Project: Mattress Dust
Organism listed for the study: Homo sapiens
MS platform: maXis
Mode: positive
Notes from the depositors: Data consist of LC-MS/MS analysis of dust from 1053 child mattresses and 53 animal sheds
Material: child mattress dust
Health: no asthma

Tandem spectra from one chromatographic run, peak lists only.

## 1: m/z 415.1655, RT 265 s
peak	m/z	intensity
1	153.025	5
2	171.034	12
3	183.034	5
4	209.049	42
5	210.050	7
6	227.060	92
7	228.062	7
8	245.071	100
9	246.073	14
10	263.080	47
11	264.088	9
12	415.164	5

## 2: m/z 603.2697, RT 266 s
peak	m/z	intensity
1	209.049	5
2	227.060	37
3	245.071	54
4	246.076	7
5	263.081	31
6	415.164	100
7	416.168	24
8	417.168	5
9	433.170	4

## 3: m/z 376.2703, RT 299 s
peak	m/z	intensity
1	149.131	7
2	159.114	5
3	167.140	5
4	257.175	100
5	258.176	16
6	376.265	16

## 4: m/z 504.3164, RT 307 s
peak	m/z	intensity
1	137.059	4
2	197.120	5
3	215.128	100
4	216.132	18
5	217.133	4
6	504.318	13

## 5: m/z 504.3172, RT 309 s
peak	m/z	intensity
1	125.096	7
2	137.060	8
3	201.114	12
4	215.128	100
5	216.130	13
6	229.146	5

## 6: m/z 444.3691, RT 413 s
peak	m/z	intensity
1	95.086	6
2	99.044	14
3	109.101	6
4	133.102	7
5	161.130	5
6	245.227	6
7	263.237	11
8	307.264	100
9	308.267	23
10	309.269	4
11	325.272	21
12	326.278	4
13	444.369	46

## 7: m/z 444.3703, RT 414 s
peak	m/z	intensity
1	91.054	4
2	95.085	9
3	99.044	15
4	105.068	5
5	107.085	4
6	109.100	7
7	119.084	6
8	121.100	7
9	123.117	5
10	133.101	10
11	147.117	6
12	245.227	12
13	263.236	12
14	307.264	100
15	308.269	17
16	325.276	17
17	444.369	59

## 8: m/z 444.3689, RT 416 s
peak	m/z	intensity
1	93.068	5
2	95.085	9
3	99.044	11
4	107.085	10
5	111.077	5
6	121.103	6
7	122.105	6
8	133.102	14
9	147.117	6
10	149.135	6
11	245.224	16
12	246.231	6
13	263.239	13
14	307.265	100
15	308.267	22
16	309.272	8
17	323.256	10
18	325.272	19
19	326.282	7
20	444.369	40

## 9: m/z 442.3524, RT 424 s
peak	m/z	intensity
1	99.044	6
2	121.099	5
3	123.117	4
4	141.128	11
5	155.108	8
6	169.155	8
7	183.138	12
8	251.241	9
9	307.260	7
10	323.258	100
11	324.260	18
12	325.268	6
13	415.202	33
14	416.201	7
15	442.353	35

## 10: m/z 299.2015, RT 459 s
peak	m/z	intensity
1	147.081	5
2	161.056	8
3	177.091	5
4	199.078	6
5	215.108	12
6	216.110	5
7	284.178	6
8	299.200	100

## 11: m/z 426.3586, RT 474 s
peak	m/z	intensity
1	95.086	7
2	109.100	6
3	135.123	6
4	307.264	100
5	308.267	17
6	309.273	5
7	332.102	5
8	426.357	19

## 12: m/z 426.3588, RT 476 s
peak	m/z	intensity
1	109.100	8
2	121.099	5
3	307.265	100
4	308.267	29
5	332.099	4
6	426.359	26

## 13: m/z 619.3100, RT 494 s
peak	m/z	intensity
1	499.359	6
2	617.371	10
3	619.310	100

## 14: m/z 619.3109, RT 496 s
peak	m/z	intensity
1	499.360	7
2	500.376	3
3	617.381	4
4	619.310	100

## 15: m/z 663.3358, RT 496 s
peak	m/z	intensity
1	543.389	4
2	544.389	3
3	663.336	100

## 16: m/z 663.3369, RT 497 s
peak	m/z	intensity
1	543.385	5
2	544.391	2
3	563.398	2
4	663.336	100

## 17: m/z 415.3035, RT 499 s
peak	m/z	intensity
1	132.100	9
2	309.277	7
3	310.289	5
4	415.303	100

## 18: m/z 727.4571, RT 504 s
peak	m/z	intensity
1	727.458	100

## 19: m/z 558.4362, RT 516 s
peak	m/z	intensity
1	139.077	4
2	157.084	4
3	201.113	75
4	202.115	13
5	283.264	100
6	284.267	16
7	558.434	27

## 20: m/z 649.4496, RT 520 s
peak	m/z	intensity
1	649.449	100

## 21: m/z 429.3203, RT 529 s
peak	m/z	intensity
1	311.296	100
2	312.299	19
3	429.320	16

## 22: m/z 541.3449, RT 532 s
peak	m/z	intensity
1	144.076	7
2	283.263	13
3	541.346	100

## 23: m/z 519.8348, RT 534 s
peak	m/z	intensity
1	333.193	19
2	377.211	19
3	517.372	26
4	519.836	100

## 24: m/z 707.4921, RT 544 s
peak	m/z	intensity
1	133.086	2
2	707.493	100

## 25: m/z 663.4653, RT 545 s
peak	m/z	intensity
1	663.463	100

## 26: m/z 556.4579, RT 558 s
peak	m/z	intensity
1	109.102	8
2	199.133	93
3	200.137	18
4	283.265	100
5	284.266	24
6	285.280	10
7	311.297	6
8	556.455	23

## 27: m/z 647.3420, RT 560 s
peak	m/z	intensity
1	527.393	4
2	528.410	3
3	647.343	100

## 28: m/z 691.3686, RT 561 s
peak	m/z	intensity
1	571.410	4
2	691.370	100

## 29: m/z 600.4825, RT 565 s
peak	m/z	intensity
1	215.128	100
2	216.133	18
3	311.295	87
4	312.297	25
5	600.481	31

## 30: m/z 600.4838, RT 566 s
peak	m/z	intensity
1	215.128	87
2	216.132	7
3	311.295	100
4	312.299	21
5	313.303	5
6	600.486	23

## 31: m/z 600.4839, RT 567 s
peak	m/z	intensity
1	215.128	95
2	216.131	15
3	311.294	100
4	312.299	26
5	313.298	4
6	600.484	35

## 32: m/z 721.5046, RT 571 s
peak	m/z	intensity
1	177.114	6
2	721.503	100

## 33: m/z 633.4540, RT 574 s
peak	m/z	intensity
1	633.453	100

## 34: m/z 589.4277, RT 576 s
peak	m/z	intensity
1	588.478	5
2	589.428	100

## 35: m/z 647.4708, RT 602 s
peak	m/z	intensity
1	177.118	2
2	647.471	100

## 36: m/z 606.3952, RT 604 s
peak	m/z	intensity
1	144.078	4
2	603.447	100
3	604.449	78
4	606.398	37

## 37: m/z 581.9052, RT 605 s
peak	m/z	intensity
1	133.087	14
2	144.077	10
3	177.113	11
4	199.138	6
5	210.119	5
6	283.264	100
7	284.267	21
8	311.291	9
9	377.214	9

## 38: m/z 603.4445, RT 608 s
peak	m/z	intensity
1	603.443	100

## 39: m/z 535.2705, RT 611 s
peak	m/z	intensity
1	177.109	2
2	283.263	2
3	447.221	2
4	448.259	2
5	462.241	2
6	463.282	6
7	464.292	1
8	476.259	7
9	477.255	3
10	506.239	2
11	507.273	4
12	508.276	2
13	520.245	2
14	533.364	1
15	535.270	100

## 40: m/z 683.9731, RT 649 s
peak	m/z	intensity
1	133.087	71
2	144.079	59
3	177.111	100
4	210.118	58
5	289.160	52

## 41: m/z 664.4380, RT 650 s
peak	m/z	intensity
1	133.085	9
2	144.075	4
3	166.088	8
4	177.114	6
5	188.103	5
6	377.212	5
7	664.437	100

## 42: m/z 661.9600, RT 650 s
peak	m/z	intensity
1	133.086	38
2	144.078	30
3	166.089	40
4	177.113	42
5	221.139	20
6	333.192	19
7	613.351	13
8	659.468	100

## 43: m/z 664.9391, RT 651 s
peak	m/z	intensity
1	133.087	7
2	144.079	10
3	177.112	6
4	188.095	6
5	336.258	5
6	375.204	5
7	613.348	5
8	664.938	100

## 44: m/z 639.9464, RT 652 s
peak	m/z	intensity
1	117.093	25
2	133.088	50
3	144.077	64
4	166.089	51
5	177.112	100
6	188.103	22
7	311.299	29
8	333.186	36
9	377.220	30
10	501.344	24

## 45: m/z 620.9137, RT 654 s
peak	m/z	intensity
1	133.087	7
2	144.078	5
3	177.108	8
4	188.098	6
5	333.190	5
6	377.214	5
7	421.238	5
8	617.458	9
9	620.911	100

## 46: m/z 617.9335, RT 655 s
peak	m/z	intensity
1	133.086	55
2	144.078	29
3	166.089	13
4	177.113	18
5	221.140	14
6	331.170	15
7	421.234	18
8	615.444	100

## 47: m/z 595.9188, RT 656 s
peak	m/z	intensity
1	102.068	39
2	133.086	52
3	144.076	100
4	166.091	43
5	177.111	68
6	188.103	55
7	311.295	43
8	333.198	36
9	377.212	35
10	525.291	47

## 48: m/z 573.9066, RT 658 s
peak	m/z	intensity
1	124.084	23
2	133.087	45
3	144.077	37
4	166.088	30
5	177.110	70
6	188.102	27
7	221.138	46
8	333.195	21
9	377.217	26
10	569.322	30
11	571.414	100
